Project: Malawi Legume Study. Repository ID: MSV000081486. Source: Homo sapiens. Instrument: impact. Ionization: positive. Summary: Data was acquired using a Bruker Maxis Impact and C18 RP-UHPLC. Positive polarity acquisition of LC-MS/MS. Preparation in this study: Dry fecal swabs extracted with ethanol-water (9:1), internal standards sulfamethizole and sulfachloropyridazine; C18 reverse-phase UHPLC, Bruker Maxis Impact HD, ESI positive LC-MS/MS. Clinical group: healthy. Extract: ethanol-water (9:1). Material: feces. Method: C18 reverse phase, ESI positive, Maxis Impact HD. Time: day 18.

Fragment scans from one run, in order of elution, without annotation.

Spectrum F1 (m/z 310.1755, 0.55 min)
mz,intensity
213.1225,999
310.1719,945
197.1261,362
116.0695,168
126.0576,160
195.1134,116
198.1128,99
98.0542,91
214.1314,80
169.1329,78

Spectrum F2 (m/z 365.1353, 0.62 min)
mz,intensity
365.1369,999
117.0909,64
127.0881,60
155.1112,60
194.0836,60
243.1484,60
99.1141,58
346.0873,58
91.0754,54
156.0686,54

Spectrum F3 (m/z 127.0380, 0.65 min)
mz,intensity
127.0375,999
84.9593,127
106.0263,78
120.9869,66
82.0434,45
102.9730,42
81.0333,40
80.0510,38

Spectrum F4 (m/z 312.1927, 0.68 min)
mz,intensity
149.0585,999
312.1880,684
213.1238,437
215.1388,312
310.1752,263
197.1276,222
116.0700,116
169.1334,116
130.0485,112
199.1128,74

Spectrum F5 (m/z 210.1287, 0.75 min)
mz,intensity
149.0574,999
210.1322,655
124.0139,622
189.0352,524
150.1027,491
148.0674,475
192.1161,459
150.0671,442
181.1312,442
156.0624,426

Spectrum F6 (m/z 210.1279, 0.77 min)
mz,intensity
210.1310,999
149.0590,811
107.0485,623
103.0249,336
175.9343,336
158.0886,316
105.0310,307
175.1297,297
199.0137,277
174.9598,267

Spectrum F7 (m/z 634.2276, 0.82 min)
mz,intensity
337.1044,999
338.1085,340
320.1078,108
339.1219,42
499.5105,42

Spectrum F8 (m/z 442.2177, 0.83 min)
mz,intensity
442.2205,999
107.0476,432
173.0924,432
190.1202,420
127.0895,258
296.1646,201
129.0549,198
253.1104,156
318.1628,138
336.1789,138

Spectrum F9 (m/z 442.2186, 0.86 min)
mz,intensity
442.2206,999
107.0487,638
190.1185,508
173.0918,268
191.1212,128
253.1100,124
336.1844,121
127.0867,106
147.1149,100
296.1613,85

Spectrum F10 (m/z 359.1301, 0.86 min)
mz,intensity
152.0710,999
83.0847,962
163.0759,319
298.1289,282
173.0483,205
311.0315,161
84.0878,137
180.0691,127
318.1198,124
181.0802,114

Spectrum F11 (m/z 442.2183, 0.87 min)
mz,intensity
442.2178,999
190.1173,619
107.0485,510
296.1595,285
173.0923,256
300.1595,137
336.1753,95
161.0620,88
99.0439,87
253.1057,80

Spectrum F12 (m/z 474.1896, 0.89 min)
mz,intensity
474.1905,999
107.0492,376
152.0732,309
222.0892,295
108.0520,160
189.0796,143
129.0515,112
131.0900,95
252.2994,95
456.2492,95
